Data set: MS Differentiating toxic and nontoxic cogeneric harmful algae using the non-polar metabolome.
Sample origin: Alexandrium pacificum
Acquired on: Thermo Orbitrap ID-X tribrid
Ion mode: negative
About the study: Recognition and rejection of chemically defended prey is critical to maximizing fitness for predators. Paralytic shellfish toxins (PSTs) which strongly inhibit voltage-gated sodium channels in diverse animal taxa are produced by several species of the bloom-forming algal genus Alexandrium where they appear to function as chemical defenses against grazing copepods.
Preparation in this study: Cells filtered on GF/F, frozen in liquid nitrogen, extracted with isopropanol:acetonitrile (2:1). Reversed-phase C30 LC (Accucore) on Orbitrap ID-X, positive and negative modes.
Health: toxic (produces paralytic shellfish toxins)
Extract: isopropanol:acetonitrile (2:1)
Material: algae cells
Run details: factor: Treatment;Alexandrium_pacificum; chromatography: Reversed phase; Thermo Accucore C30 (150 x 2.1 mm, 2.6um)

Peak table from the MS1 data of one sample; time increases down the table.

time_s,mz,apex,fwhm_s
211,715.480,2.9e5,3
211,568.539,2.3e5,13
211,833.554,8.8e5,7
211,819.527,7.7e5,4
211,1366.976,5.5e5,4
211,173.436,3.5e5,8
211,1386.981,2.6e5,2
211,870.561,2.6e5,14
212,874.605,1.2e6,4
212,705.471,1.1e6,4
212,849.585,5.9e5,5
212,848.670,2.2e5,7
212,957.580,6.8e5,4
212,620.489,2.5e5,8
213,794.543,2.3e5,3
214,669.495,3.6e5,10
214,702.503,3.2e5,14
214,869.543,2.8e5,4
214,449.401,2.4e5,4
214,766.524,2.1e5,3
215,805.559,1.9e6,6
215,743.487,1.8e6,6
215,1634.193,3.1e5,3
215,654.477,2.9e5,8
215,741.495,2.3e5,4
215,952.236,4.2e5,4
215,951.235,4.1e5,4
215,983.595,3.8e5,4
215,894.587,2.8e5,3
215,842.561,2.8e5,3
216,731.487,1.4e6,5
216,633.429,5.4e5,6
216,727.516,3.7e5,13
217,494.430,2.1e5,4
217,659.445,2.1e5,3
217,697.449,3.0e5,3
217,810.691,2.6e5,4
217,711.615,2.0e5,4
218,523.511,1.5e6,9
218,669.523,2.7e5,5
